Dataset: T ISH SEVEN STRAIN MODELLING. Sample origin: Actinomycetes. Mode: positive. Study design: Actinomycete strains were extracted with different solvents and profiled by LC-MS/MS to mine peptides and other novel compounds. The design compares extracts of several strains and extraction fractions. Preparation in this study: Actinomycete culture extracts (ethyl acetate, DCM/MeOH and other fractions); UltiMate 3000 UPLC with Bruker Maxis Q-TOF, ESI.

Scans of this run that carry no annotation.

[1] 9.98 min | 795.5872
795.5889 100 / 737.4446 5 / 726.5135 3 / 657.4994 4 / 617.4930 3 / 339.2790 4 / 310.2769 6 / 309.2713 3 / 283.2597 8 / 281.2307 3 / 227.2072 3 / 226.9466 3 / 173.0998 3 / 164.9203 4

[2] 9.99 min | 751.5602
751.5635 100 / 749.6187 2 / 749.5735 2 / 748.5952 1 / 747.6074 1 / 587.4628 1 / 309.2826 1 / 304.2222 1 / 303.2285 2 / 284.2667 1 / 283.2619 2 / 229.2014 1 / 228.1964 1 / 199.0586 1

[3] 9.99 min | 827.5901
827.5933 100 / 825.6362 21 / 824.6182 9 / 823.6111 7 / 765.4797 4 / 662.5461 4 / 659.5601 3 / 659.5195 6 / 560.0178 4 / 506.8541 3 / 341.1976 3 / 309.2787 4 / 211.1200 4 / 145.1026 4

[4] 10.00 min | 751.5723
748.6014 56 / 311.2836 55 / 310.2778 57 / 309.2727 88 / 283.2624 90 / 227.1988 100

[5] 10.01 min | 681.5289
681.5224 100 / 679.5795 12 / 679.4274 1 / 678.5582 4 / 677.5192 1 / 425.2831 2 / 325.2862 1 / 303.2234 1 / 283.2646 2 / 264.0899 1 / 245.2272 1 / 183.0608 1 / 176.0724 1 / 142.9394 1

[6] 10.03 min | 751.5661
751.5661 100 / 749.6053 2 / 748.6071 3 / 629.5042 2 / 577.5143 1 / 434.9759 1 / 340.3356 1 / 283.2607 1 / 227.2010 2 / 217.0838 2 / 189.0470 1 / 162.0506 1 / 142.9386 2 / 123.1109 2

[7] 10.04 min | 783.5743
783.5726 100 / 781.6124 16 / 781.1464 2 / 780.6083 11 / 779.6121 7 / 643.5220 8 / 641.5159 2 / 548.3764 2 / 310.2927 3 / 309.2762 2 / 287.1404 2 / 283.2615 2 / 235.0582 2 / 226.9501 2

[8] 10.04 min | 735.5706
735.5721 55 / 733.5686 4 / 619.5101 3 / 618.5024 5 / 617.5079 34 / 313.2685 3 / 309.2801 4 / 283.2547 3 / 142.9375 100

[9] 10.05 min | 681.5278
681.5241 100 / 679.5754 15 / 678.5673 18 / 677.5553 3 / 605.5007 1 / 551.3530 1 / 495.2386 1 / 310.2829 1 / 309.2753 1 / 300.9382 1 / 256.9462 1 / 255.9200 1 / 254.2034 1 / 197.0317 1

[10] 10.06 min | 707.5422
707.5397 100 / 705.5947 5 / 587.4940 1 / 551.3278 1 / 310.2812 1 / 142.9374 2

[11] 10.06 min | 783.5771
783.5742 100 / 781.6194 69 / 781.5454 18 / 780.6059 12 / 779.6392 9 / 779.5917 13 / 643.5275 35 / 603.3860 9 / 366.1227 9 / 256.2348 8 / 227.1288 8 / 199.1175 9 / 184.0883 8 / 159.9185 8

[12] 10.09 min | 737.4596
737.4608 9 / 735.5751 42 / 735.4855 3 / 734.5597 4 / 643.5310 10 / 619.5249 4 / 618.5057 8 / 617.5105 26 / 569.4546 3 / 309.2743 7 / 142.9381 100

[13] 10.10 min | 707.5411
707.5424 100 / 705.5978 14 / 705.4734 1 / 704.5598 2 / 588.5146 2 / 583.0039 1 / 552.3191 3 / 389.1938 2 / 313.2758 2 / 305.2439 2 / 303.2320 2 / 253.9729 2 / 142.9425 5 / 125.0793 1

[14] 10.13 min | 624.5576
623.0436 17 / 622.9819 4 / 622.0381 100 / 558.0245 4 / 557.9595 4 / 541.0108 5 / 540.0107 18 / 477.9981 8 / 476.0017 5 / 455.9942 5 / 415.9885 4 / 331.9593 4 / 287.9557 4 / 269.9476 4

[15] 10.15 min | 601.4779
601.4775 100 / 599.9641 5 / 599.4599 12 / 524.4279 4 / 297.1640 5 / 292.1969 9 / 242.8584 4 / 233.0713 4 / 205.0850 6 / 199.0040 5 / 136.0781 5 / 127.0969 5

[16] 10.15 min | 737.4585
737.4572 16 / 735.5688 21 / 735.4978 5 / 734.5584 11 / 733.5516 7 / 643.5255 7 / 618.5184 12 / 617.5079 21 / 352.2943 4 / 339.2887 8 / 163.1473 3 / 144.9360 4 / 142.9382 100 / 125.1309 3

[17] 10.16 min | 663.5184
663.5182 100 / 661.5327 6 / 661.4658 2 / 661.3180 1 / 660.5128 2 / 622.0267 2 / 499.1203 2 / 409.1996 1 / 297.9785 1 / 261.0715 1 / 230.1175 2 / 184.8962 1 / 161.0210 1 / 134.0168 1

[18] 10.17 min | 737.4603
737.4713 14 / 735.5737 43 / 735.3653 4 / 734.6635 4 / 734.5571 6 / 643.5198 10 / 619.5277 6 / 618.5143 18 / 617.5089 30 / 340.2943 4 / 320.9722 5 / 255.2420 5 / 144.9325 8 / 142.9385 100

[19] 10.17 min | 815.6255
815.6169 100 / 737.5043 6 / 692.4586 5 / 645.4052 4 / 556.4456 6 / 471.2983 5 / 424.4218 4 / 323.2510 5 / 283.2641 10 / 281.0877 5 / 229.1452 5 / 142.9389 10 / 113.0737 5 / 109.1049 13

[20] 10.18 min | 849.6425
849.6420 100 / 618.5166 5 / 459.2883 4 / 391.1624 5 / 311.2910 8 / 310.2784 6 / 255.2365 4 / 227.1963 5 / 195.1010 5 / 177.1144 6 / 176.0692 6 / 142.9400 8 / 113.1087 5 / 109.1010 5

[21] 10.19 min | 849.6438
849.6440 100 / 847.6173 11 / 845.6138 8 / 618.5150 9 / 617.5186 4 / 512.9702 4 / 312.2879 4 / 311.2965 8 / 308.2584 5 / 273.0769 4 / 232.9179 4 / 199.0979 4 / 184.8871 5 / 142.9374 5

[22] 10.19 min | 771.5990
771.5915 100 / 769.6220 3 / 769.5793 4 / 617.5143 4 / 500.2972 3 / 423.4396 3 / 309.2743 4 / 309.2433 5 / 283.2619 5 / 280.9671 3 / 254.2169 4 / 199.1331 5 / 176.0676 4 / 150.9936 3

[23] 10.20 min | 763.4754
763.4824 18 / 761.6516 8 / 761.5920 30 / 761.4748 8 / 644.5344 13 / 643.5292 33 / 618.5164 18 / 617.5137 25 / 424.4137 8 / 423.4221 34 / 283.2645 6 / 241.2221 6 / 144.9357 7 / 142.9396 100

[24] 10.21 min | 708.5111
664.4568 14 / 663.4539 33 / 609.3989 7 / 608.3920 28 / 607.3907 63 / 553.3333 6 / 552.3317 34 / 551.3292 91 / 497.2747 5 / 496.2670 33 / 495.2663 100 / 440.2044 5 / 439.2013 29 / 142.9380 3

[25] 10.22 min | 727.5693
727.5663 94 / 687.4411 15 / 686.4399 57 / 685.4367 100 / 661.5314 6 / 424.4193 3 / 309.2768 4 / 164.9189 9

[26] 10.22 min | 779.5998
779.5988 100 / 777.5886 19 / 776.5648 11 / 720.0373 7 / 576.5123 9 / 495.2623 7 / 353.7952 8 / 311.2913 9 / 283.2669 12 / 221.0909 7 / 199.0996 9 / 176.0721 7 / 158.9122 14 / 95.0826 7

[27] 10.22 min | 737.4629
735.5748 12 / 735.4766 4 / 733.5602 6 / 661.5212 3 / 644.5264 4 / 643.5267 9 / 618.5225 10 / 617.5201 20 / 339.2913 5 / 285.0079 3 / 213.1917 4 / 160.9531 7 / 144.9349 6 / 142.9380 100

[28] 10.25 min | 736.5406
733.5510 14 / 733.4948 4 / 618.5159 4 / 617.5079 21 / 339.2867 3 / 311.3034 5 / 147.0676 3 / 142.9374 100 / 142.9121 5

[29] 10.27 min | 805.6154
805.6143 100 / 803.5909 10 / 802.5886 12 / 801.5895 6 / 738.4846 5 / 737.4750 7 / 618.5208 7 / 617.5105 10 / 505.2689 5 / 241.1932 5 / 164.9209 7 / 144.1389 6 / 143.9354 5 / 142.9366 35

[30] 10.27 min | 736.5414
734.5763 6 / 733.5666 7 / 733.4656 4 / 618.5221 14 / 617.5136 36 / 551.3248 6 / 465.9891 5 / 439.3302 4 / 387.1146 4 / 309.2795 7 / 215.0978 5 / 213.1937 6 / 188.0262 4 / 142.9370 100
